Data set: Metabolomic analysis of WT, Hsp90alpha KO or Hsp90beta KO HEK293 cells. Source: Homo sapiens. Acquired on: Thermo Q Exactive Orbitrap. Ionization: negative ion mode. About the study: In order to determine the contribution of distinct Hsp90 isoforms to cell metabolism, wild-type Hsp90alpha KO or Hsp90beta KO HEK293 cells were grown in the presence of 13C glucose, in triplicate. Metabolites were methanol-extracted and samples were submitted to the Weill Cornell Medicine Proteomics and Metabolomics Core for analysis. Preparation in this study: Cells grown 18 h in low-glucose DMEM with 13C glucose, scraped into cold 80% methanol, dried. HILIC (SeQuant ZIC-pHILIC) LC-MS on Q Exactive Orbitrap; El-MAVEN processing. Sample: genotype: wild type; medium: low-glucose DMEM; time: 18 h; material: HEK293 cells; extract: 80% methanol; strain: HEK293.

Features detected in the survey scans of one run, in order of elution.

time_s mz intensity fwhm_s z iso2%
639 197.055 1.2e5 17 - -
639 327.087 1.1e5 13 - -
639 180.088 1.1e5 11 - -
639 230.103 9.1e4 26 - -
639 159.030 8.7e4 51 - -
639 170.057 8.4e4 20 - -
639 421.158 6.7e4 5 - -
639 78.286 6.3e4 6 - -
639 273.101 6.0e4 10 - -
639 218.103 4.7e4 12 - -
639 159.103 4.5e4 11 - -
640 72.009 3.0e5 14 - -
640 438.150 2.1e5 10 - -
640 318.042 1.9e5 15 - -
640 389.126 1.9e5 21 - -
640 432.129 1.7e5 11 - -
640 539.139 1.2e5 15 - -
640 263.125 9.2e4 11 - -
640 335.096 7.3e4 17 - -
640 102.946 5.1e4 5 - -
640 195.471 4.5e4 5 - -
641 348.087 3.2e5 14 - -
641 324.062 2.3e5 20 - -
641 579.758 1.1e5 11 - -
641 313.151 1.1e5 12 - -
641 350.105 1.0e5 13 - -
641 362.103 9.1e4 20 - -
641 108.902 7.8e4 21 - -
641 350.093 6.7e4 10 - -
641 213.936 6.3e4 7 - -
641 186.052 6.2e4 17 - -
641 153.019 6.2e4 28 - -
641 595.458 5.9e4 7 - -
641 150.002 4.8e4 19 - -
642 161.994 2.8e5 10 - -
642 105.032 1.8e5 11 - -
642 143.022 1.5e5 13 - -
642 163.991 1.4e5 8 - -
642 116.929 7.9e4 14 - -
642 78.238 5.4e4 5 - -
644 150.887 1.3e5 12 - -
644 152.884 1.2e5 19 - -
644 162.077 1.0e5 11 - -
644 145.019 8.8e4 13 - -
644 162.983 6.5e4 6 - -
644 365.073 6.1e4 5 - -
645 127.003 7.7e4 12 - -
645 185.076 5.2e4 25 - -
646 267.072 1.9e5 8 - -
646 237.124 1.3e5 29 - -
646 248.054 6.9e4 20 - -
646 252.065 6.6e4 7 - -
646 845.185 6.4e4 11 - -
646 152.872 5.7e4 12 - -
646 220.887 4.8e4 25 - -
647 275.082 3.4e5 8 - -
647 307.073 3.1e5 6 - -
647 155.002 3.0e5 23 - -
647 312.823 2.6e5 44 - -
647 150.023 2.6e5 10 - -
647 136.892 2.0e5 26 - -
647 149.056 1.1e5 12 - -
647 220.093 1.1e5 26 - -
647 876.733 1.0e5 5 - -
647 135.895 9.6e4 32 - -
647 407.124 8.8e4 14 - -
647 382.122 8.3e4 8 - -
647 293.099 8.1e4 9 - -
647 320.039 7.6e4 14 - -
647 165.019 7.4e4 7 - -
647 435.119 6.7e4 12 - -
647 203.056 5.9e4 6 - -
647 188.093 5.7e4 19 - -
647 91.030 4.9e4 15 - -
648 192.088 2.4e5 8 - -
648 275.994 2.2e5 7 - -
648 461.057 1.8e5 8 - -
648 116.973 1.5e5 51 - -
648 479.183 1.0e5 5 - -
648 144.992 8.0e4 25 - -
648 326.059 7.7e4 11 - -
648 154.051 6.5e4 32 - -
648 187.061 6.5e4 9 - -
648 275.089 6.3e4 9 - -
648 179.066 6.1e4 11 - -
648 162.031 5.8e4 27 - -
648 222.044 5.6e4 9 - -
648 217.083 5.5e4 7 - -
650 459.060 2.6e5 8 - -
650 350.069 2.6e5 13 - -
650 279.068 1.9e5 8 - -
650 202.072 1.4e5 9 - -
650 282.077 1.3e5 6 - -
650 302.048 1.1e5 11 - -
650 642.132 1.1e5 8 - -
650 275.119 8.8e4 9 - -
650 192.018 7.7e4 8 - -
650 139.017 5.8e4 15 - -
650 284.268 5.5e4 7 - -
650 173.118 5.3e4 25 - -
651 382.033 1.5e5 8 - -
651 305.093 9.4e4 7 - -
651 165.067 6.8e4 14 - -
651 291.077 6.3e4 6 - -
651 178.977 6.1e4 7 - -
651 294.076 4.8e4 7 - -
652 664.123 1.5e5 15 - -
652 748.176 7.2e4 7 - -
652 150.020 6.1e4 15 - -
652 250.104 6.0e4 14 - -
652 222.077 5.5e4 21 - -
652 244.113 5.2e4 20 - -
652 172.061 4.9e4 11 - -
652 931.248 3.5e4 5 - -
653 249.055 3.6e5 13 1 -
653 242.114 8.3e4 8 - -
653 153.959 6.1e4 5 - -
653 455.120 5.6e4 7 - -
654 803.224 3.2e5 12 1 82
654 767.247 1.7e5 11 1 48
654 461.141 1.6e5 9 - -
654 219.033 1.4e5 14 - -
654 136.040 1.2e5 33 - -
654 988.299 1.0e5 8 - -
654 70.470 1.0e5 9 - -
654 287.101 1.0e5 14 - -
654 534.139 9.9e4 9 - -
654 182.059 8.7e4 9 - -
654 184.151 6.4e4 6 - -
654 332.351 6.1e4 5 - -
654 644.211 5.8e4 7 - -
655 198.061 2.3e5 22 - -
655 986.300 1.4e5 11 - -
655 624.144 1.0e5 11 - -
655 107.053 9.1e4 27 - -
655 245.054 8.2e4 8 - -
655 121.039 8.0e4 26 - -
655 95.961 8.0e4 14 - -
655 199.065 7.9e4 16 - -
655 155.010 7.6e4 22 - -
655 169.062 7.4e4 13 - -
655 150.002 7.0e4 22 - -
655 239.129 6.7e4 22 - -
655 712.195 6.4e4 6 - -
655 258.006 6.1e4 11 - -
655 163.015 5.9e4 15 - -
655 166.051 5.4e4 21 - -
655 123.425 2.8e4 6 - -
657 529.122 3.6e5 12 1 16
657 257.091 1.6e5 13 - -
657 94.972 1.1e5 38 - -
657 241.217 9.7e4 7 - -
657 425.163 8.9e4 8 - -
657 220.021 7.0e4 11 - -
657 90.516 6.6e4 6 - -
657 109.977 5.9e4 7 - -
657 221.030 5.8e4 13 - -
657 234.158 5.7e4 12 - -
657 807.218 5.5e4 8 - -
658 169.040 2.2e5 15 - -
658 243.077 2.1e5 13 - -
658 99.009 1.8e5 50 - -
658 441.072 1.1e5 13 - -
658 280.036 9.2e4 13 - -
658 142.020 8.5e4 19 - -
658 79.704 8.2e4 11 - -
658 608.215 7.6e4 7 - -
658 171.981 6.8e4 32 - -
658 84.852 6.6e4 7 - -
658 190.004 6.3e4 13 - -
658 140.868 6.1e4 7 - -
658 509.809 6.0e4 6 - -
658 211.134 5.6e4 11 - -
658 162.056 5.3e4 18 - -
658 272.212 3.4e4 5 - -
658 192.067 3.3e4 9 - -
659 168.036 3.3e5 12 - -
659 131.091 1.1e5 57 - -
659 168.031 1.1e5 12 - -
659 373.070 8.7e4 5 - -
659 112.052 8.1e4 6 - -
659 185.118 7.9e4 30 - -
659 203.912 6.7e4 8 - -
659 161.036 6.5e4 19 - -
659 177.044 3.3e4 7 - -
659 199.098 3.1e4 11 - -
660 672.215 2.0e5 11 1 -
660 97.167 1.1e5 6 - -
660 334.126 6.8e4 11 - -
660 81.359 6.8e4 5 - -
660 855.293 6.8e4 7 - -
660 122.033 4.0e4 11 - -
661 148.052 3.5e5 11 - -
661 337.094 2.9e5 12 - -
661 891.271 2.2e5 9 1 46
661 254.078 1.2e5 14 - -
661 166.026 8.7e4 102 - -
661 72.102 7.3e4 5 - -
661 121.631 4.7e4 5 - -
661 116.753 4.4e4 5 - -
661 83.386 4.2e4 5 - -
663 525.119 3.7e5 12 - -
663 708.195 3.6e5 12 1 47
663 87.011 2.0e5 7 - -
663 399.261 1.4e5 8 - -
663 131.448 1.2e5 7 - -
663 299.119 1.2e5 27 - -
663 305.934 1.2e5 15 - -
663 99.818 8.5e4 5 - -
663 129.031 8.2e4 33 - -
663 344.050 7.8e4 6 - -
663 165.019 7.8e4 18 - -
663 155.825 5.4e4 5 - -
664 288.066 3.1e5 26 - -
664 241.012 2.1e5 15 - -
664 527.117 1.4e5 9 - -
664 221.067 1.3e5 43 - -
664 112.372 9.3e4 8 - -
664 160.007 8.6e4 6 - -
664 177.034 8.0e4 12 - -
664 723.565 7.7e4 7 - -
664 246.029 4.2e4 9 - -
664 91.031 3.7e4 18 - -
664 144.111 3.0e4 12 - -
665 342.053 1.4e5 9 - -
665 311.093 8.1e4 12 - -
665 644.183 4.4e4 8 - -
665 305.079 4.0e4 6 - -
666 979.318 3.6e5 11 1 11
666 159.066 2.4e5 38 - -
666 252.065 1.3e5 9 - -
666 179.035 1.1e5 14 - -
666 653.145 9.0e4 15 - -
666 526.122 7.4e4 11 - -
666 324.094 6.9e4 5 - -
666 159.103 6.8e4 23 - -
666 489.124 4.6e4 9 - -
666 364.035 4.4e4 11 - -
666 76.396 4.1e4 7 - -
666 139.040 3.0e4 11 - -
666 173.045 2.9e4 12 - -
667 304.061 2.0e5 12 - -
667 127.020 1.6e5 5 - -
667 331.072 1.4e5 38 - -
667 112.015 1.1e5 15 - -
667 108.867 6.3e4 6 - -
668 310.078 1.6e5 16 - -
668 306.043 1.3e5 12 - -
668 143.046 1.2e5 13 - -
668 85.029 1.1e5 13 - -
668 155.071 1.0e5 28 - -
668 280.104 8.9e4 11 - -
668 158.127 6.8e4 12 - -
668 259.036 4.2e4 15 - -
670 365.088 2.2e5 9 - -
670 83.025 1.7e5 47 - -
670 100.004 1.6e5 46 - -
670 250.093 1.2e5 13 - -
670 554.118 1.1e5 8 - -
670 169.689 1.1e5 5 - -
670 548.155 1.0e5 7 - -
670 184.038 8.0e4 11 - -
670 213.026 7.4e4 28 - -
670 305.069 6.8e4 18 - -
670 167.046 4.2e4 21 - -
671 146.025 2.6e5 47 - -
671 307.061 2.1e5 13 - -
671 155.046 1.8e5 115 - -
671 389.151 1.5e5 6 - -
671 635.148 1.4e5 13 - -
671 85.203 1.3e5 6 - -
671 819.275 1.0e5 6 - -
671 330.999 8.4e4 14 - -
671 180.067 4.7e4 8 - -
672 117.056 2.0e5 120 - -
672 381.793 1.9e5 5 - -
672 818.222 9.0e4 12 - -
673 146.057 2.4e5 5 - -
673 133.052 1.1e5 8 - -
673 140.072 1.1e5 11 - -
674 128.031 2.2e5 6 - -
674 168.028 1.8e5 15 - -
674 511.124 1.1e5 9 - -
674 99.045 4.7e4 18 - -
675 165.031 2.5e5 430 - -
675 122.025 2.1e5 71 - -
675 81.115 1.6e5 7 - -
675 659.237 1.2e5 7 - -
675 80.261 1.1e5 9 - -
675 138.031 1.0e5 9 - -
675 129.033 1.0e5 7 - -
675 84.325 5.6e4 7 - -
677 476.165 3.5e5 13 1 -
677 157.087 2.8e5 417 - -
677 135.045 2.5e5 421 - -
677 244.022 2.3e5 33 - -
677 782.243 2.0e5 12 - -
677 81.118 1.6e5 5 - -
677 171.020 1.4e5 63 - -
677 594.149 1.3e5 16 - -
677 123.056 1.2e5 27 - -
677 776.222 1.2e5 6 - -
677 132.049 1.1e5 7 - -
677 74.741 4.6e4 5 - -
677 176.039 4.5e4 17 - -
677 222.077 3.8e4 22 - -
678 229.083 2.8e5 16 - -
678 459.086 2.3e5 12 - -
678 431.091 2.0e5 18 - -
678 185.155 1.6e5 27 - -
678 338.066 1.5e5 29 - -
678 316.125 1.1e5 12 - -
678 202.072 1.0e5 11 - -
678 157.026 8.8e4 14 - -
678 331.046 7.7e4 18 - -
678 79.956 6.6e4 14 - -
678 79.955 4.5e4 11 - -
679 321.087 2.4e5 35 - -
679 228.049 2.4e5 16 - -
679 99.009 1.8e5 15 - -
679 601.164 1.6e5 12 - -
679 318.091 1.0e5 5 - -
679 81.119 7.8e4 11 - -
679 170.020 5.8e4 9 - -
679 317.057 4.9e4 12 - -
679 310.106 4.5e4 7 - -
679 87.373 3.8e4 5 - -
680 142.051 2.7e5 431 - -
680 193.035 2.5e5 22 - -
680 600.170 2.0e5 15 - -
680 81.116 1.3e5 11 - -
680 126.056 1.1e5 26 - -
680 416.141 1.1e5 11 - -
680 199.039 1.0e5 11 - -
680 139.052 8.7e4 12 - -
680 335.068 7.8e4 8 - -
680 183.971 7.5e4 6 - -
680 73.022 6.9e4 11 - -
680 245.971 6.4e4 19 - -
680 81.945 4.2e4 14 - -
680 100.040 3.7e4 33 - -
681 204.034 3.2e5 13 - -
681 317.088 2.8e5 17 - -
681 461.115 2.2e5 13 - -
681 475.111 1.7e5 16 - -
681 579.150 1.4e5 9 - -
681 144.081 7.9e4 5 - -
681 127.077 7.1e4 15 - -
681 192.034 5.9e4 11 - -
681 113.061 3.0e4 8 - -
682 469.126 2.1e5 15 - -
682 585.171 1.5e5 9 - -
682 403.060 1.3e5 26 - -
682 598.163 8.2e4 13 - -
682 206.077 8.1e4 9 - -
682 321.037 8.1e4 11 - -
682 196.029 7.5e4 11 - -
682 167.021 7.1e4 8 - -
682 289.060 6.2e4 7 - -
684 272.054 3.0e5 17 - -
684 316.084 2.1e5 17 - -
684 140.035 1.7e5 427 - -
684 455.095 1.1e5 14 - -
684 313.171 1.0e5 13 - -
684 302.055 8.5e4 8 - -
684 307.151 7.4e4 9 - -
684 139.017 7.1e4 14 - -
684 607.152 6.7e4 8 - -
684 110.036 6.0e4 9 - -
684 180.066 5.4e4 7 - -
684 601.132 3.1e4 7 - -
684 140.994 3.0e4 8 - -
684 183.103 2.8e4 8 - -
685 156.912 8.5e4 9 - -
685 139.999 7.0e4 13 - -
685 595.143 6.0e4 12 - -
685 114.936 6.0e4 12 - -
685 339.069 5.8e4 5 - -
686 245.078 2.0e5 13 - -
686 363.098 1.2e5 15 - -
686 144.992 7.4e4 18 - -
686 130.061 6.1e4 5 - -
686 173.118 5.7e4 7 - -
687 122.025 1.9e5 13 - -
687 621.151 1.1e5 18 - -
687 279.083 8.2e4 8 - -
687 162.418 7.8e4 7 - -
687 554.118 4.8e4 10 - -
687 141.092 4.2e4 8 - -
688 257.078 2.9e5 15 - -
688 220.028 1.4e5 11 - -
688 277.095 1.3e5 13 - -
688 350.039 9.7e4 9 - -
688 300.103 9.2e4 12 - -
688 410.027 6.3e4 14 - -
688 211.134 5.3e4 7 - -
688 185.046 4.9e4 8 - -
688 163.040 4.8e4 14 - -
688 115.023 4.8e4 8 - -
688 150.020 4.6e4 19 - -
